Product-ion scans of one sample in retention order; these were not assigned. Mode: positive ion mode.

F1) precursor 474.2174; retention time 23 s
picco 86.0972: 24
picco 132.0700: 3
picco 132.1017: 100
picco 133.1051: 8
picco 145.0488: 10
picco 163.0586: 5

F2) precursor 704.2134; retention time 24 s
picco 145.0487: 4
picco 163.0603: 12
picco 325.1130: 5
picco 353.0900: 5
picco 362.0965: 28
picco 365.1053: 100
picco 366.1081: 7

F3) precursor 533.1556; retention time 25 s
picco 182.0334: 17
picco 191.0384: 52
picco 200.0431: 24
picco 261.0272: 10
picco 263.0591: 31
picco 272.0650: 42
picco 273.0664: 4
picco 279.0395: 13
picco 281.0695: 20
picco 321.0465: 13
picco 344.0868: 13
picco 353.0902: 38
picco 354.0900: 5
picco 362.0967: 100
picco 363.0573: 4
picco 363.0990: 6
picco 364.0936: 5
picco 381.0715: 4

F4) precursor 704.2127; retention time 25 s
picco 145.0493: 4
picco 163.0595: 13
picco 325.1129: 4
picco 353.0915: 5
picco 362.0962: 29
picco 365.1054: 100
picco 366.1100: 7

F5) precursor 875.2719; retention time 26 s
picco 353.0912: 5
picco 362.0957: 100
picco 363.0994: 8
picco 533.1519: 10
picco 533.6566: 6

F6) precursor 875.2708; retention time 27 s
picco 353.0896: 5
picco 362.0965: 100
picco 363.1003: 7
picco 533.1543: 11
picco 533.6578: 5

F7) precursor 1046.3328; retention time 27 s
picco 163.0601: 5
picco 325.1118: 9
picco 343.1219: 3
picco 362.0968: 100
picco 363.0981: 6
picco 364.0938: 4
picco 365.1061: 19
picco 533.1531: 48
picco 533.6552: 24
picco 534.1555: 8
picco 704.2113: 3

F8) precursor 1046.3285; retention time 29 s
picco 163.0591: 4
picco 325.1137: 6
picco 343.1242: 5
picco 362.0959: 100
picco 363.0991: 8
picco 365.1054: 18
picco 533.1549: 48
picco 533.6562: 18
picco 534.1584: 6

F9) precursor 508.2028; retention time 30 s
picco 120.0805: 100
picco 121.0838: 7
picco 149.0585: 6
picco 163.0576: 4
picco 166.0852: 72
picco 167.0910: 8
picco 365.1066: 8

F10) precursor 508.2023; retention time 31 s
picco 103.0545: 4
picco 120.0808: 100
picco 121.0822: 9
picco 149.0577: 5
picco 166.0864: 58
picco 167.0880: 5
picco 191.0359: 3
picco 365.1073: 7

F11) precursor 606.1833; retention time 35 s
picco 153.0345: 7
picco 182.0292: 10
picco 191.0394: 15
picco 200.0430: 25
picco 209.0519: 10
picco 255.0632: 7
picco 263.0547: 13
picco 264.0649: 43
picco 272.0621: 28
picco 273.0713: 20
picco 279.0897: 7
picco 281.0650: 8
picco 281.0871: 8
picco 344.0830: 12
picco 353.0904: 22
picco 362.0943: 100
picco 364.0927: 8
picco 435.1255: 62

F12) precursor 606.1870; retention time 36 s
picco 168.0632: 9
picco 182.0304: 17
picco 191.0369: 14
picco 200.0460: 36
picco 209.0494: 9
picco 258.1368: 15
picco 261.0297: 15
picco 264.0672: 29
picco 265.0627: 15
picco 272.0632: 27
picco 276.9963: 14
picco 279.0383: 14
picco 281.0714: 33
picco 321.0484: 11
picco 353.0971: 38
picco 362.0966: 100
picco 363.0961: 13
picco 435.1247: 38

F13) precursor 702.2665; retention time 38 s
picco 127.0389: 6
picco 145.0494: 11
picco 163.0596: 42
picco 272.0640: 11
picco 281.0716: 6
picco 325.1146: 17
picco 326.1174: 4
picco 343.1227: 3
picco 353.0924: 13
picco 362.0962: 100
picco 363.1006: 6
picco 365.1050: 19

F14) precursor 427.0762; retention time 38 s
picco 98.9737: 14
picco 152.9861: 15
picco 158.9950: 18
picco 170.9940: 11
picco 177.0038: 10
picco 185.0215: 7
picco 189.0081: 19
picco 195.0186: 8
picco 201.0046: 18
picco 219.0230: 9
picco 231.0193: 7
picco 237.0260: 11
picco 261.0285: 65
picco 262.0299: 7
picco 263.0258: 14
picco 279.0397: 100
picco 280.0396: 7
picco 289.0781: 7

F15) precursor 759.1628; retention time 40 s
picco 261.0281: 21
picco 279.0368: 60
picco 283.0333: 5
picco 310.0041: 5
picco 321.0487: 44
picco 322.0525: 9
picco 340.0242: 6
picco 417.0515: 36
picco 418.0517: 17
picco 419.0452: 9
picco 435.0526: 33
picco 436.0782: 11
picco 437.0552: 8
picco 483.1002: 100
picco 484.1132: 18
picco 485.1320: 6
picco 603.1493: 34
picco 604.1440: 11

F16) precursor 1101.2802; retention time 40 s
picco 363.0920: 4
picco 365.0980: 13
picco 417.0517: 8
picco 418.0503: 5
picco 419.0388: 9
picco 435.0629: 24
picco 437.0495: 4
picco 483.1026: 37
picco 543.1318: 8
picco 603.1446: 100
picco 604.1526: 23
picco 723.1855: 18
picco 723.2557: 9
picco 724.2240: 5
picco 759.1620: 38
picco 760.1682: 12
picco 761.1549: 14
picco 762.1696: 7

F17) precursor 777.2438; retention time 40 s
picco 252.9571: 7
picco 255.0697: 7
picco 272.0671: 10
picco 277.0004: 26
picco 279.0003: 8
picco 281.0624: 7
picco 295.0139: 10
picco 337.0338: 6
picco 345.1104: 12
picco 353.0950: 17
picco 362.0987: 51
picco 365.0958: 8
picco 397.0394: 15
picco 433.0193: 57
picco 435.0181: 13
picco 435.1229: 100
picco 436.1318: 18
picco 437.0219: 8

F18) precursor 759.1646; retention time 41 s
picco 261.0276: 40
picco 279.0378: 52
picco 321.0505: 86
picco 322.0508: 9
picco 337.0205: 10
picco 365.1065: 20
picco 366.1130: 7
picco 381.0693: 8
picco 393.0735: 12
picco 417.0431: 49
picco 435.0576: 31
picco 436.0573: 11
picco 437.0567: 13
picco 483.1008: 100
picco 484.1044: 8
picco 543.1222: 7
picco 603.1445: 84
picco 604.1516: 19

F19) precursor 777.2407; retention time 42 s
picco 272.9633: 8
picco 277.0027: 33
picco 281.0661: 9
picco 362.0977: 100
picco 365.1062: 19
picco 397.0438: 69
picco 415.0506: 15
picco 432.0413: 8
picco 432.1058: 10
picco 433.0164: 49
picco 434.0334: 12
picco 435.0208: 8
picco 435.1236: 85
picco 436.1272: 14
picco 482.5562: 10
picco 533.6676: 8
picco 546.6049: 11
picco 659.0956: 8

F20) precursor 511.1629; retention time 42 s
picco 160.9858: 7
picco 167.0785: 6
picco 170.9942: 8
picco 183.0509: 9
picco 186.0377: 7
picco 198.9680: 6
picco 231.0126: 8
picco 261.0287: 27
picco 263.0293: 9
picco 279.0403: 8
picco 297.0548: 6
picco 321.0516: 7
picco 346.9952: 7
picco 353.0931: 14
picco 362.0980: 7
picco 365.1041: 53
picco 407.0665: 7
picco 511.1643: 100

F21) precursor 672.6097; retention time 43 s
picco 85.0281: 8
picco 127.0419: 13
picco 182.0336: 8
picco 191.0363: 15
picco 200.0430: 21
picco 243.0214: 7
picco 251.0652: 7
picco 261.0274: 11
picco 263.0592: 24
picco 272.0638: 14
picco 279.0363: 22
picco 281.0677: 20
picco 353.0893: 49
picco 362.0942: 100
picco 363.0965: 15
picco 364.0946: 7
picco 377.0697: 9
picco 622.0412: 13

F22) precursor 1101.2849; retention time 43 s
picco 279.0349: 9
picco 321.0548: 8
picco 362.0924: 7
picco 365.1091: 16
picco 417.0486: 9
picco 419.0440: 7
picco 435.0639: 20
picco 437.0517: 12
picco 483.1041: 31
picco 543.1288: 11
picco 603.1414: 100
picco 604.1494: 12
picco 659.0113: 7
picco 703.0953: 7
picco 759.1631: 40
picco 759.2357: 7
picco 761.1599: 13
picco 762.1599: 9

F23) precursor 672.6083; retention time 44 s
picco 158.9988: 7
picco 191.0373: 13
picco 209.0474: 6
picco 254.0532: 6
picco 263.0597: 13
picco 272.0659: 33
picco 279.0367: 8
picco 281.0692: 17
picco 291.0463: 6
picco 321.0465: 16
picco 333.0649: 6
picco 353.0919: 53
picco 362.0968: 100
picco 365.1090: 8
picco 366.1053: 6
picco 435.1293: 6
picco 483.1144: 9
picco 622.0306: 15

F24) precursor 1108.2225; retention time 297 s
picco 101.0700: 10
picco 129.1003: 10
picco 183.1500: 10
picco 198.1279: 11
picco 211.1461: 12
picco 226.1187: 58
picco 230.1132: 9
picco 328.1532: 17
picco 345.1771: 100
picco 346.1795: 10
picco 408.2634: 14
picco 436.2556: 42
picco 437.2811: 12
picco 470.2422: 12
picco 471.2527: 12
picco 555.3161: 12
picco 598.2964: 18
picco 780.4219: 33

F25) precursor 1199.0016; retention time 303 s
picco 101.0682: 14
picco 183.1478: 43
picco 211.1404: 16
picco 226.1184: 100
picco 323.1728: 22
picco 327.1693: 14
picco 408.2620: 14
picco 436.2620: 28
picco 452.2812: 18
picco 470.2400: 16
picco 511.2870: 12
picco 624.3636: 15
picco 687.3770: 32
picco 687.8852: 13
picco 946.5418: 13
picco 1059.6188: 21
picco 1060.6321: 14
picco 1143.6461: 14

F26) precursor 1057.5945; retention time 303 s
picco 129.0677: 18
picco 183.1452: 35
picco 197.1277: 18
picco 211.1446: 41
picco 226.1176: 100
picco 252.1138: 16
picco 257.1239: 18
picco 323.1709: 28
picco 325.1831: 16
picco 327.1627: 29
picco 436.2522: 29
picco 453.2531: 19
picco 511.2900: 18
picco 584.3132: 17
picco 598.3022: 20
picco 636.3538: 19
picco 661.3614: 16
picco 785.4553: 20

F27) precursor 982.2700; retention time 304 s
picco 110.0692: 22
picco 183.1488: 60
picco 200.1373: 18
picco 205.1164: 19
picco 211.1469: 33
picco 226.1180: 100
picco 227.1211: 35
picco 228.1336: 18
picco 280.1676: 21
picco 309.1508: 27
picco 323.1751: 27
picco 354.1794: 46
picco 359.2098: 19
picco 426.2351: 17
picco 448.2271: 23
picco 453.2450: 20
picco 487.2875: 17
picco 640.3834: 17

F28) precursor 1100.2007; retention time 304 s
picco 110.0721: 16
picco 183.1490: 51
picco 198.1265: 18
picco 211.1441: 36
picco 217.1346: 15
picco 226.1177: 100
picco 309.1593: 16
picco 323.1686: 30
picco 327.1684: 15
picco 339.2010: 15
picco 354.1778: 17
picco 396.2234: 15
picco 426.2325: 14
picco 436.2552: 30
picco 448.2258: 14
picco 507.2259: 18
picco 598.3070: 15
picco 624.3668: 13

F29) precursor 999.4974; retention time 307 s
picco 101.0720: 17
picco 169.1335: 17
picco 183.1490: 62
picco 211.1417: 32
picco 226.1160: 100
picco 242.1524: 19
picco 243.1461: 18
picco 286.1394: 19
picco 323.1714: 38
picco 339.2065: 23
picco 354.1758: 25
picco 396.2254: 16
picco 436.2578: 24
picco 453.2420: 23
picco 507.2203: 18
picco 511.2891: 19
picco 624.3705: 35
picco 946.5335: 17

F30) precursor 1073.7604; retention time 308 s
picco 183.1489: 53
picco 198.1215: 24
picco 211.1430: 42
picco 226.1179: 100
picco 226.1528: 18
picco 323.1703: 32
picco 327.1668: 21
picco 354.1752: 24
picco 436.2543: 36
picco 453.2441: 22
picco 484.7902: 22
picco 507.2205: 20
picco 511.2939: 19
picco 598.2998: 26
picco 624.3702: 23
picco 640.3847: 30
picco 640.8833: 19
picco 753.4399: 19

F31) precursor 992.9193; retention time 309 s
picco 101.0683: 19
picco 110.0712: 23
picco 183.1481: 58
picco 211.1443: 37
picco 212.1481: 17
picco 217.1326: 19
picco 226.1191: 100
picco 227.1241: 18
picco 327.1658: 25
picco 354.1754: 35
picco 436.2529: 35
picco 453.2490: 22
picco 507.2228: 27
picco 624.3621: 22
picco 640.3682: 32
picco 641.3704: 18
picco 697.3782: 20
picco 873.5541: 17

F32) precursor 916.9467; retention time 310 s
picco 183.1493: 51
picco 197.1281: 22
picco 198.1236: 27
picco 211.1445: 42
picco 226.1174: 100
picco 226.1534: 19
picco 323.1706: 32
picco 327.1647: 20
picco 354.1779: 25
picco 470.2411: 19
picco 507.2236: 21
picco 583.8383: 22
picco 624.3672: 23
picco 626.3760: 19
picco 640.3719: 32
picco 697.3685: 18
picco 721.4199: 18
picco 753.4404: 20

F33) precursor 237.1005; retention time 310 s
picco 115.0537: 2
picco 116.9888: 2
picco 131.0048: 5
picco 136.1171: 3
picco 139.0073: 3
picco 149.0265: 3
picco 162.0454: 2
picco 165.0030: 3
picco 167.0245: 3
picco 173.0135: 3
picco 183.0660: 7
picco 192.0484: 3
picco 195.0366: 2
picco 201.0741: 7
picco 219.0878: 27
picco 220.0882: 3
picco 231.0876: 3
picco 237.1009: 100

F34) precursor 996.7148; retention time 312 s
picco 183.1504: 36
picco 198.1221: 16
picco 211.1430: 33
picco 226.1189: 100
picco 226.1585: 17
picco 228.1341: 19
picco 268.1305: 32
picco 280.1631: 21
picco 286.1380: 21
picco 323.1777: 25
picco 354.1756: 30
picco 371.2280: 17
picco 381.2133: 16
picco 436.2537: 18
picco 452.2890: 17
picco 453.2491: 22
picco 507.2184: 17
picco 624.3715: 30

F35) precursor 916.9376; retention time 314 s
picco 110.0739: 24
picco 183.1478: 48
picco 198.1227: 20
picco 211.1469: 32
picco 212.1483: 19
picco 217.1365: 22
picco 226.1180: 100
picco 245.1311: 20
picco 323.1707: 24
picco 342.1819: 20
picco 354.1776: 26
picco 397.2331: 19
picco 436.2469: 26
picco 453.2488: 20
picco 511.2867: 32
picco 583.8413: 21
picco 624.3655: 33
picco 640.3790: 42

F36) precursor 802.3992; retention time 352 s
picco 220.0364: 29
picco 250.0502: 5
picco 268.0554: 7
picco 337.2743: 100
picco 338.2755: 28
picco 339.2796: 4
picco 430.1079: 7
picco 466.1306: 3
picco 508.8866: 3
picco 556.3041: 13
picco 557.3138: 4
picco 586.3181: 8
picco 604.3197: 4
picco 623.3371: 3
picco 728.4326: 3
picco 802.4024: 3

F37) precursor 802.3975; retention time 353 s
picco 118.9980: 3
picco 134.0617: 3
picco 142.0260: 7
picco 184.0704: 3
picco 220.0360: 29
picco 268.0591: 6
picco 286.0785: 4
picco 337.2751: 100
picco 338.2776: 23
picco 339.2753: 4
picco 448.1300: 4
picco 556.2976: 12
picco 660.6411: 3

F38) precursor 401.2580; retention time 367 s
picco 211.1004: 11
picco 229.1099: 18
picco 247.1220: 55
picco 248.1259: 5
picco 249.1549: 6
picco 265.1320: 100
picco 266.1356: 11
picco 267.1353: 5
picco 283.1402: 11

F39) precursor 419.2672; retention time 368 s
picco 211.0994: 13
picco 229.1110: 17
picco 247.1204: 53
picco 248.1252: 6
picco 265.1312: 100
picco 266.1370: 10
picco 283.1426: 9
picco 419.2610: 4

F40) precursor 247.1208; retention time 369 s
picco 118.9383: 8
picco 126.0028: 7
picco 130.9980: 7
picco 133.0692: 8
picco 138.9423: 8
picco 146.9967: 8
picco 169.0534: 8
picco 177.1464: 8
picco 193.1056: 7
picco 205.0361: 7
picco 211.1036: 13
picco 212.0970: 8
picco 217.0737: 7
picco 221.0821: 7
picco 229.1112: 35
picco 230.1131: 9
picco 231.0969: 7
picco 247.1193: 100

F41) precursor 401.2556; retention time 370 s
picco 110.9721: 5
picco 163.0246: 5
picco 174.9491: 5
picco 189.0103: 5
picco 211.0989: 15
picco 214.9969: 6
picco 229.1110: 27
picco 247.1229: 74
picco 248.1252: 8
picco 249.1538: 13
picco 254.1330: 5
picco 265.1325: 100
picco 266.1323: 11
picco 267.1347: 12
picco 283.1390: 15
picco 303.0823: 6
picco 348.0036: 5
picco 360.2083: 5

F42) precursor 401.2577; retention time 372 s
picco 129.9729: 5
picco 154.9410: 5
picco 158.9929: 5
picco 211.0997: 23
picco 228.9759: 6
picco 229.1103: 33
picco 246.9866: 6
picco 247.1212: 83
picco 249.1586: 7
picco 257.9527: 7
picco 265.1310: 100
picco 266.1359: 32
picco 267.1496: 8
picco 272.9113: 6
picco 283.1410: 12
picco 285.0500: 6
picco 334.9372: 7
picco 359.0658: 6

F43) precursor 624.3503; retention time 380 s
picco 393.9713: 4
picco 455.9872: 4
picco 475.9952: 5
picco 477.9894: 5
picco 540.0062: 13
picco 558.0200: 6
picco 622.0289: 100

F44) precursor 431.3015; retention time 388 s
picco 112.0259: 25
picco 131.0003: 28
picco 149.0115: 42
picco 167.0220: 85
picco 185.0303: 16
picco 203.1106: 25
picco 223.0484: 100
picco 239.1316: 26
picco 257.1429: 34
picco 257.2117: 18
picco 275.1517: 90
picco 276.1530: 15
picco 293.1630: 47
picco 294.1941: 24
picco 331.1779: 71
picco 332.1750: 16
picco 349.1899: 83
picco 350.1908: 11

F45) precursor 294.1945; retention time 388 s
picco 95.0839: 17
picco 98.9735: 14
picco 103.0193: 7
picco 130.9982: 32
picco 149.0123: 38
picco 167.0222: 48
picco 205.1624: 7
picco 215.0406: 6
picco 223.0475: 21
picco 239.1327: 18
picco 252.1640: 7
picco 257.1443: 18
picco 258.1467: 6
picco 258.2193: 6
picco 273.1348: 24
picco 275.1532: 100
picco 276.1569: 10
picco 277.1174: 7

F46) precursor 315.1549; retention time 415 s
picco 83.0472: 4
picco 98.9610: 5
picco 110.9766: 5
picco 149.0588: 4
picco 177.0423: 4
picco 188.1514: 4
picco 192.0729: 4
picco 219.1718: 7
picco 239.1321: 16
picco 240.1310: 6
picco 249.0796: 4
picco 257.1432: 29
picco 258.1493: 4
picco 275.1538: 100
picco 276.1506: 8
picco 291.1239: 5
picco 293.1635: 38
picco 294.1615: 7

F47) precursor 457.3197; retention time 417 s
picco 239.1314: 13
picco 257.1422: 22
picco 275.1529: 100
picco 276.1565: 12
picco 277.1845: 6
picco 293.1641: 42
picco 294.1659: 4
picco 311.1736: 5

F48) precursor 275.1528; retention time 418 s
picco 95.0932: 1
picco 106.0736: 1
picco 123.1075: 1
picco 142.0702: 1
picco 149.0674: 1
picco 165.0076: 2
picco 173.0544: 1
picco 187.0609: 2
picco 225.1156: 2
picco 233.1017: 1
picco 239.1317: 23
picco 240.1361: 4
picco 241.1628: 1
picco 244.1265: 1
picco 257.1436: 27
picco 258.1434: 5
picco 259.1428: 1
picco 275.1532: 100

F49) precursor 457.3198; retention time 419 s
picco 239.1302: 13
picco 257.1424: 24
picco 275.1535: 100
picco 276.1572: 10
picco 277.1854: 5
picco 293.1639: 44
picco 294.1661: 6
picco 311.1744: 3

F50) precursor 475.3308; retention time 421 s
picco 239.1324: 16
picco 240.1337: 3
picco 257.1415: 19
picco 275.1523: 100
picco 276.1516: 9
picco 291.1211: 4
picco 293.1616: 46
picco 311.1754: 5
picco 457.3185: 5

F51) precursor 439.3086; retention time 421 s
picco 239.1303: 13
picco 257.1409: 13
picco 258.1454: 4
picco 275.1537: 100
picco 276.1548: 14
picco 293.1631: 27
picco 294.1663: 6
picco 311.1741: 7

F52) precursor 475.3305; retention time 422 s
picco 239.1320: 19
picco 257.1418: 28
picco 275.1524: 100
picco 276.1552: 17
picco 293.1637: 48
picco 294.1632: 8
picco 311.1740: 4
picco 316.1762: 3
picco 439.3016: 4

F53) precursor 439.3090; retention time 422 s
picco 103.0747: 3
picco 239.1299: 14
picco 257.1425: 27
picco 275.1522: 100
picco 276.1558: 5
picco 293.1618: 35
picco 294.1645: 4
picco 311.1780: 6

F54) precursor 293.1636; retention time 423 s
picco 109.1104: 3
picco 239.1331: 19
picco 257.1443: 14
picco 258.1422: 4
picco 275.1518: 100
picco 276.1560: 13
picco 277.1607: 5
picco 277.1793: 7
picco 293.1649: 25

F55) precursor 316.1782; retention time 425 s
picco 97.0275: 5
picco 114.9747: 5
picco 137.0961: 7
picco 149.0594: 9
picco 181.0532: 5
picco 181.1551: 6
picco 205.0700: 5
picco 239.1301: 35
picco 240.1379: 8
picco 252.0822: 7
picco 257.1387: 28
picco 258.1415: 5
picco 271.1013: 8
picco 275.1524: 100
picco 276.1580: 8
picco 293.1621: 61
picco 310.1393: 5
picco 311.1703: 6

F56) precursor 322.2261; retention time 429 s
picco 98.9735: 7
picco 109.1052: 9
picco 110.9750: 6
picco 112.0289: 11
picco 112.9879: 7
picco 131.0031: 31
picco 131.0760: 7
picco 134.9997: 6
picco 149.0104: 34
picco 167.0201: 19
picco 171.0160: 15
picco 223.0496: 24
picco 267.1653: 9
picco 268.1679: 7
picco 275.0916: 6
picco 279.0979: 7
picco 283.1552: 6
picco 303.1841: 100

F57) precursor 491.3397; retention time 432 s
picco 265.1476: 19
picco 283.1581: 47
picco 284.1582: 9
picco 301.1682: 100
picco 302.1717: 13

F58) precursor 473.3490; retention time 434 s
picco 112.0269: 17
picco 131.0009: 24
picco 149.0115: 23
picco 167.0212: 36
picco 211.2045: 10
picco 217.1260: 43
picco 223.0485: 75
picco 267.1644: 27
picco 285.1755: 32
picco 285.2458: 11
picco 303.1855: 100
picco 304.1884: 19
picco 321.1942: 12
picco 322.2254: 52
picco 322.7242: 15
picco 359.2093: 58
picco 360.2158: 12
picco 377.2195: 56

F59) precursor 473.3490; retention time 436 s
picco 112.0262: 28
picco 131.0015: 18
picco 149.0120: 34
picco 167.0208: 40
picco 185.0331: 11
picco 217.1257: 23
picco 223.0498: 74
picco 267.1620: 21
picco 285.1742: 21
picco 303.1833: 100
picco 304.1852: 17
picco 321.1986: 19
picco 322.2249: 71
picco 359.2080: 47
picco 360.2103: 16
picco 377.2200: 31
picco 378.2228: 9
picco 473.3431: 14

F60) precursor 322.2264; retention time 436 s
picco 116.9858: 8
picco 125.1329: 8
picco 131.0015: 23
picco 134.9906: 10
picco 149.0125: 13
picco 167.0220: 35
picco 170.9911: 10
picco 185.0371: 8
picco 189.0090: 11
picco 217.1308: 8
picco 223.0495: 25
picco 267.1645: 41
picco 279.1000: 8
picco 283.1581: 16
picco 285.1698: 35
picco 285.2437: 9
picco 303.1826: 100
picco 304.1873: 8

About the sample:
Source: Homo sapiens
Mass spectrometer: maXis
Study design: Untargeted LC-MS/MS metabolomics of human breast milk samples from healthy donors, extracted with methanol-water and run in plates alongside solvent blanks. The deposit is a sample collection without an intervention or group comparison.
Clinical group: healthy
Material: breast milk
Method: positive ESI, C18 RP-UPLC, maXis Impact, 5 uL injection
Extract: methanol-water (4:1)
MassIVE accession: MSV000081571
